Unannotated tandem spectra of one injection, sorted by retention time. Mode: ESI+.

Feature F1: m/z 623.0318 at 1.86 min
strong (>30%): 477.986 540.004 558.015 623.032
medium (5-30%): 289.931 331.945 351.951 353.947 393.964 413.971 415.967 455.983 457.979 475.990 541.005
weak (<5%): 125.966 291.927 395.959

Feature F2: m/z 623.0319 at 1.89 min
strong (>30%): 477.985 540.004 558.016 623.031
medium (5-30%): 269.924 289.931 331.944 351.951 373.957 393.964 413.970 415.967 455.983 457.980 475.990 541.007
weak (<5%): 290.915 329.949

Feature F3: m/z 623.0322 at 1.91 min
strong (>30%): 477.985 540.004 623.031
medium (5-30%): 269.924 289.930 331.944 333.940 351.951 373.957 393.964 395.960 413.971 415.966 455.983 457.978 475.989 541.007 558.015

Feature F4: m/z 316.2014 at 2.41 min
strong (>30%): 102.063 123.092
medium (5-30%): 84.050 95.057 115.011 117.044 128.083 159.091 173.075 187.125 316.199

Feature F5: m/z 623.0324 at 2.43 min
strong (>30%): 477.986 540.005 558.015 623.031
medium (5-30%): 289.932 331.945 351.950 393.964 413.971 415.967 455.984 457.980 475.990 541.006
weak (<5%): 125.967 269.924 291.927 353.947

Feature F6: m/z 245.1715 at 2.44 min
strong (>30%): 86.067
medium (5-30%): 67.020 69.036 79.021 91.985 107.022 117.969 133.079 135.094 145.029 163.979 181.994 202.092 207.976 225.983

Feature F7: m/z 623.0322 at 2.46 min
strong (>30%): 477.986 540.004 558.016 623.032
medium (5-30%): 289.931 331.945 351.951 393.964 395.959 413.971 415.967 455.982 457.978 475.990 541.008
weak (<5%): 269.924 290.916 353.946

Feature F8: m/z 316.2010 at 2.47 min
strong (>30%): 102.063 123.091
medium (5-30%): 81.038 84.050 84.998 86.066 95.056 103.066 105.043 107.057 115.012 128.083 159.090 173.110 175.055 205.071 316.205
weak (<5%): 72.048

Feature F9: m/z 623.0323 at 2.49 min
strong (>30%): 477.985 540.005 558.016 623.032
medium (5-30%): 289.932 331.946 351.952 393.964 413.971 415.966 455.983 457.979 475.990 541.007
weak (<5%): 290.917 353.948 373.957 395.963

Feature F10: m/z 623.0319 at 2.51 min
strong (>30%): 477.986 540.004 558.015 623.031
medium (5-30%): 289.931 331.944 351.952 393.963 413.971 415.966 455.982 457.979 475.990 541.007
weak (<5%): 125.967 290.916 353.946 559.017

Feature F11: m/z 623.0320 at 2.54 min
strong (>30%): 477.986 540.004 558.015 623.031
medium (5-30%): 289.931 331.944 351.952 393.964 413.971 415.966 455.983 457.979 475.989 541.007
weak (<5%): 274.919 290.916 329.949 353.947

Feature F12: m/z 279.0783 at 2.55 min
strong (>30%): 108.017 124.061 155.989 186.014 204.026
medium (5-30%): 92.020 122.046 125.063 213.097 279.078
weak (<5%): 80.019 81.013 95.034 109.019 110.032 125.045 156.993 205.030

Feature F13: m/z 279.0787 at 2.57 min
strong (>30%): 92.020 108.017 124.061 155.990 204.026
medium (5-30%): 122.045 125.064 186.014 213.096 279.078
weak (<5%): 65.005 95.031 109.021 110.033 123.053 125.046 156.992 205.029

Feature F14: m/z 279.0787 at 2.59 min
strong (>30%): 108.017 124.062 155.989 204.026
medium (5-30%): 92.020 95.031 122.045 125.065 186.014 213.096 279.078
weak (<5%): 93.024 109.021 110.033 123.053 125.046 205.028 206.023

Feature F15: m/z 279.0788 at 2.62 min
strong (>30%): 108.017 124.062 155.990 204.026
medium (5-30%): 92.020 95.031 122.046 123.053 125.064 186.014 205.028 213.097 279.079
weak (<5%): 109.021 110.033 125.046 156.994 214.099

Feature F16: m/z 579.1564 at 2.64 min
strong (>30%): 301.063
medium (5-30%): 215.126 281.127 293.163 297.117 299.132 302.063 307.107 309.121 309.158 310.162 311.134 321.120 323.136 337.115 359.104
weak (<5%): 293.092 303.096

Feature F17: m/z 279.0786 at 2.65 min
strong (>30%): 108.017 120.055 124.061 155.990 204.026
medium (5-30%): 92.020 95.031 103.026 122.045 125.065 186.014 213.096 279.079
weak (<5%): 80.019 107.035 110.032 123.053 156.994

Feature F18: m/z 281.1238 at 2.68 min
strong (>30%): 120.055 124.061
medium (5-30%): 93.041 103.028 105.041 108.017 117.044 121.059 122.047 155.991 159.096 186.014 193.104 204.025 213.097 279.077 281.122
weak (<5%): 131.061

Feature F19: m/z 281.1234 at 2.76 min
strong (>30%): 263.006
medium (5-30%): 86.067 105.041 107.058 117.045 120.054 121.000 124.061 131.061 157.079 159.060 203.989 204.029 219.012 264.010 265.991 279.111 281.123

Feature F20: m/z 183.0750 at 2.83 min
strong (>30%): 115.028 183.072
medium (5-30%): 116.031 168.046
weak (<5%): 97.937 141.937 142.041

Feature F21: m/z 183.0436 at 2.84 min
strong (>30%): 115.028 142.042
medium (5-30%): 89.912 91.023 113.939 123.054 131.950 168.046

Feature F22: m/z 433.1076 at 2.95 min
strong (>30%): 283.048 313.061
medium (5-30%): 86.067 133.025 281.070 284.051 285.055 295.054 309.065 314.064 323.081 324.085 333.065 337.062 349.064 361.062 379.074 397.086

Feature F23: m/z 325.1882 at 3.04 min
strong (>30%): 325.189
medium (5-30%): 111.023 119.059 131.060 133.036 143.062 149.074 157.079 161.076 163.053 187.062 189.071 199.093 229.067 263.116 263.148 323.136 323.170

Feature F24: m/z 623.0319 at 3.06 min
strong (>30%): 477.986 540.005 623.031
medium (5-30%): 289.932 290.916 331.945 351.953 393.964 413.971 415.966 455.983 457.978 475.990 541.007 558.015
weak (<5%): 269.924 329.948 478.985

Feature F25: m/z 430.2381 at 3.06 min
strong (>30%): 159.044 216.106
medium (5-30%): 102.063 115.013 123.091 217.110 242.125 430.237
weak (<5%): 81.038 84.050 99.015 160.047 176.071 218.112

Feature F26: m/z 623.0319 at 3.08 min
strong (>30%): 477.986 540.004 558.015 623.032
medium (5-30%): 287.936 289.933 331.945 351.952 393.964 413.969 415.966 455.982 457.979 475.990 541.005
weak (<5%): 125.966 290.916 353.947

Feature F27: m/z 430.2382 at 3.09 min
strong (>30%): 159.044 216.106
medium (5-30%): 99.016 102.063 115.012 123.091 176.070 217.109 242.121 430.235
weak (<5%): 81.038 121.078 124.095 160.046 411.223 427.226 428.240

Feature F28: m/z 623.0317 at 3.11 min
strong (>30%): 477.986 540.004 558.016 623.032
medium (5-30%): 331.945 351.951 393.964 413.970 415.967 455.984 457.979 475.989 541.007
weak (<5%): 287.936 289.932 333.941 353.947 478.983

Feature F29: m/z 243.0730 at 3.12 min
strong (>30%): 172.067 198.048 216.060 243.073
medium (5-30%): 103.025 130.041 145.053 157.044 170.051 171.057 173.070 198.167 199.051 200.064
weak (<5%): 118.038 190.079 199.081 217.062

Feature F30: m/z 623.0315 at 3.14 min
strong (>30%): 477.986 540.004 558.015 623.031
medium (5-30%): 289.931 331.944 351.952 353.947 393.964 413.971 415.966 455.982 457.981 475.990 541.007
weak (<5%): 269.925 291.928 373.957

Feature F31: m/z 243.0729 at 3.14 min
strong (>30%): 172.066 198.048 216.060 243.072
medium (5-30%): 103.025 130.041 145.054 170.052 171.055 199.050 200.064 217.065
weak (<5%): 118.038 128.029 157.046 164.088 173.069 190.083

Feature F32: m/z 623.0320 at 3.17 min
strong (>30%): 477.986 540.004 558.016 623.032
medium (5-30%): 289.931 331.944 351.952 393.964 413.971 415.967 455.982 457.979 475.990 541.008
weak (<5%): 269.925 287.936 290.916 329.949

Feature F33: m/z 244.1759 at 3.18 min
strong (>30%): 142.099 198.168
medium (5-30%): 86.067 93.039 95.056 114.100 121.075 128.117 131.060 138.106 156.116 168.038 170.173 172.066 180.155 198.047 199.170 216.058

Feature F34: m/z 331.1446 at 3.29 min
strong (>30%): 187.058 225.111 267.125
medium (5-30%): 173.038 183.062 195.065 196.070 199.058 207.100 210.085 213.077 224.102 225.077 226.114 252.099 268.127 313.134 331.143

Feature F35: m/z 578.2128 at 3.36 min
strong (>30%): 150.031 192.047 193.054 194.061 326.095 328.109
medium (5-30%): 151.016 151.040 206.063 267.054 269.068 284.078 286.089 312.079 325.087 327.105 575.243 576.277

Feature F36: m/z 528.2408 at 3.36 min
strong (>30%): 528.242
medium (5-30%): 147.983 159.094 175.093 209.113 221.105 222.071 250.064 321.142 333.216 351.221 385.231 398.165 407.220 511.221 525.267 525.297 526.297

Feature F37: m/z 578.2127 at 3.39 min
strong (>30%): 150.033 192.048 193.054 194.062 328.108
medium (5-30%): 151.016 151.041 206.064 267.050 269.068 325.088 326.093 329.112 343.118 519.176 575.241 575.295 576.255

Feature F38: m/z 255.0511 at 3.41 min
strong (>30%): 255.052
medium (5-30%): 107.058 123.054 152.997 157.078
weak (<5%): 95.055 105.011 109.073 113.939 129.009 131.062 137.074 147.021 173.048 173.072 189.063 209.043

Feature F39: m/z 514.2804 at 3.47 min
strong (>30%): 125.997 208.046 335.228
medium (5-30%): 209.115 211.131 227.127 253.145 317.217 333.211 336.230 351.223 353.238 369.234 460.245 478.259 496.267 511.300 512.303

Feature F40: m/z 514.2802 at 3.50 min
strong (>30%): 208.047 335.228 511.298
medium (5-30%): 125.998 157.079 211.130 227.128 253.144 317.217 336.231 343.145 351.225 353.239 453.257 460.249 478.255 512.304 514.280

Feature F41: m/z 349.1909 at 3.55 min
strong (>30%): 161.037 201.074 227.092 329.166
medium (5-30%): 105.042 145.079 159.057 161.074 169.080 173.078 173.111 185.077 187.092 201.109 202.078 213.074 283.160 285.172

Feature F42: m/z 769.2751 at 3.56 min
strong (>30%): 150.033 192.047 193.056 326.093
medium (5-30%): 151.018 194.063 206.064 312.079 325.082 328.106 343.120 383.116 384.121 385.134 387.149 415.143 517.150 576.191

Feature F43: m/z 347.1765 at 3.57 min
strong (>30%): 201.073
medium (5-30%): 145.079 159.059 161.038 169.081 171.061 173.075 185.077 187.093 188.064 202.076 213.075 219.084 227.091 265.147 283.156 329.165 330.169

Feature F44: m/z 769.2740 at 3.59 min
strong (>30%): 192.047 193.054 383.119
medium (5-30%): 150.032 151.019 151.040 206.065 312.071 325.088 326.095 328.110 343.117 384.123 385.130 415.139 475.146 578.219 767.422

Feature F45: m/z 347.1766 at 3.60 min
strong (>30%): 201.073
medium (5-30%): 107.059 143.062 147.021 159.060 161.039 161.074 169.081 171.061 185.076 187.091 188.064 202.076 213.075 219.087 227.092 283.157 329.165

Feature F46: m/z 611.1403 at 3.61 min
strong (>30%): 147.021 303.039
medium (5-30%): 148.025 304.044
weak (<5%): 97.000 119.022 165.034 305.041 609.322

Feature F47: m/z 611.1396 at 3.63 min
strong (>30%): 147.021 303.039
medium (5-30%): 119.023 148.025 304.042
weak (<5%): 165.034 305.045 608.306 609.319

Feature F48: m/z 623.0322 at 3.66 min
strong (>30%): 477.986 540.004 558.015 623.031
medium (5-30%): 289.932 331.944 351.952 393.963 413.970 415.966 455.983 475.990 541.007
weak (<5%): 269.924 353.947 373.956 395.960 457.979

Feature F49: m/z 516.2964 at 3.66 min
strong (>30%): 208.047 297.138 299.154 337.244 513.315
medium (5-30%): 125.997 143.027 159.096 213.147 251.128 253.145 298.140 335.230 338.246 345.164 462.264 463.266 514.317

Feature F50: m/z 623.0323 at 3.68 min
strong (>30%): 477.985 540.004 558.015 623.031
medium (5-30%): 289.931 331.945 351.952 353.948 393.964 413.972 415.968 455.983 457.981 475.990 541.005
weak (<5%): 269.925 291.928 373.959

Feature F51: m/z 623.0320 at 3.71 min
strong (>30%): 477.986 540.004 623.032
medium (5-30%): 289.933 317.055 331.944 351.952 393.964 413.971 415.966 455.983 457.977 475.990 541.005 558.016
weak (<5%): 269.924 291.927 395.963

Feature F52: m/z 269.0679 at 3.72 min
strong (>30%): 254.043 269.068
medium (5-30%): 152.996 226.047 253.033 255.046
weak (<5%): 119.022 123.056 145.008 151.989 169.998 171.011 183.098 227.050 243.058

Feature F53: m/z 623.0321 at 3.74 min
strong (>30%): 477.985 540.004 623.032
medium (5-30%): 147.022 269.924 289.931 317.055 331.944 351.952 393.964 413.971 415.967 455.984 457.977 475.990 541.007 558.015
weak (<5%): 353.948

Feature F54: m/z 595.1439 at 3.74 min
strong (>30%): 147.021 287.043
medium (5-30%): 119.023 148.025 288.046
weak (<5%): 165.032 289.051 593.292 593.330

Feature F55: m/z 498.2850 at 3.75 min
strong (>30%): 125.997
medium (5-30%): 119.060 133.076 145.078 147.096 157.078 169.081 201.109 241.143 285.172 331.075 335.232 337.242 353.240 355.259 483.310 496.269 498.279

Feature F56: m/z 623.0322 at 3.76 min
strong (>30%): 477.985 540.005 623.032
medium (5-30%): 147.021 289.933 317.056 331.944 351.952 393.964 413.971 415.968 455.984 457.979 475.990 541.007 558.016
weak (<5%): 329.950 353.947

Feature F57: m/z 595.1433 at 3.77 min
strong (>30%): 147.021 287.042
medium (5-30%): 148.024 177.033 288.047 593.328
weak (<5%): 119.021 120.025 121.039 135.055 139.050 149.072 165.035 177.109 184.055 289.051 386.675 592.306

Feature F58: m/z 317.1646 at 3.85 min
strong (>30%): 171.060 189.072
medium (5-30%): 129.045 143.061 145.043 145.078 147.057 157.042 157.078 172.065 190.075 201.073 209.116 215.091 227.126 253.145 315.187 317.165

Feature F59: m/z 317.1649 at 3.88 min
strong (>30%): 171.061 189.072
medium (5-30%): 109.075 119.059 131.060 133.075 143.062 145.043 147.058 149.072 157.041 185.076 190.074 201.075 209.115 215.092 227.127 317.165

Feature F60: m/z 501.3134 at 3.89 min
strong (>30%): 501.317
medium (5-30%): 125.996 133.077 147.093 159.094 161.110 173.114 175.128 187.129 201.147 208.046 339.257 464.278 467.309 483.305 484.312 499.300 499.333

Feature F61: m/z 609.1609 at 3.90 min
strong (>30%): 147.021 301.060
medium (5-30%): 302.063
weak (<5%): 119.024 148.028 177.036 184.054 303.065 607.310

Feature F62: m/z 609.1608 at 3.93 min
strong (>30%): 147.021 301.060
medium (5-30%): 148.025 302.063
weak (<5%): 119.023 165.034 303.067

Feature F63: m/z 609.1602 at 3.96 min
strong (>30%): 147.022 301.060
medium (5-30%): 148.024 302.062
weak (<5%): 119.023 165.033 303.062

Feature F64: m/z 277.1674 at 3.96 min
strong (>30%): 109.037 121.075 123.056 173.112 213.146 231.158
medium (5-30%): 93.039 95.057 105.043 107.057 111.053 119.059 139.089 145.079 149.073 157.080 167.088 277.168

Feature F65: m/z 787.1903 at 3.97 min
strong (>30%): 177.035
medium (5-30%): 145.005 147.021 178.038 303.039 313.168
weak (<5%): 117.007 148.026 149.039 304.042 481.106

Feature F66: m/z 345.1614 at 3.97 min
strong (>30%): 217.069
medium (5-30%): 143.062 145.042 155.063 157.080 177.034 203.089 218.073 229.070 235.134 243.088 253.146 299.155 331.182 345.163
weak (<5%): 107.058 147.022 197.078

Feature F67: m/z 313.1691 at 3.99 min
strong (>30%): 159.059 313.169
medium (5-30%): 131.061 145.042 157.078 160.062 169.081 185.077 211.095 252.137 267.160
weak (<5%): 91.024 145.079 171.095 183.097 197.076 237.113 253.142

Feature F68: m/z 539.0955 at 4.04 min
strong (>30%): 539.096
medium (5-30%): 387.079 389.096
weak (<5%): 152.995 171.007 241.033 270.039 271.046 311.047 388.082 390.098 403.044 413.061 414.067 415.077 521.087 522.087 537.278

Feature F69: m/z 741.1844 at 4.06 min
strong (>30%): 147.021
medium (5-30%): 148.025 165.034 287.043
weak (<5%): 119.023 288.047

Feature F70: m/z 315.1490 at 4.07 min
strong (>30%): 187.056
medium (5-30%): 149.073 157.043 159.060 171.060 188.060 199.057 213.074 227.127 269.140 315.147
weak (<5%): 145.041 173.038 175.091 197.079 214.078 253.181 271.194

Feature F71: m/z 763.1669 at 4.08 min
strong (>30%): 763.168
medium (5-30%): 147.021 239.053 308.017 313.058 477.112 478.115 761.415
weak (<5%): 148.024 148.999 285.065 307.143 309.026 314.061 315.155 333.196 471.344 761.372

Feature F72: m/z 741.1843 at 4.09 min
strong (>30%): 147.021
medium (5-30%): 148.025 287.044
weak (<5%): 119.023 165.033 288.046

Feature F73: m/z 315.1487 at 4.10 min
strong (>30%): 187.056 300.051
medium (5-30%): 123.091 149.073 155.064 157.042 171.061 188.060 197.113 199.057 211.131 213.073 215.126 253.181 271.193 299.044 301.056 315.147

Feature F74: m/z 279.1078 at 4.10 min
strong (>30%): 201.028 219.041
medium (5-30%): 173.031 202.033 220.044
weak (<5%): 145.078 171.015 183.015

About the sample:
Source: Trachymyrmex septentrionalis and its fungal garden
MS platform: impact HD
Study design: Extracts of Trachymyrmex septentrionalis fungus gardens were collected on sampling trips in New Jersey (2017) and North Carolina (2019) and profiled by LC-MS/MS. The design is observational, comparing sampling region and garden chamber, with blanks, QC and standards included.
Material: fungus garden
Latitude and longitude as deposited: 34.59 N, 78.45 W
Extract: dichloromethane:methanol 2:1
Project: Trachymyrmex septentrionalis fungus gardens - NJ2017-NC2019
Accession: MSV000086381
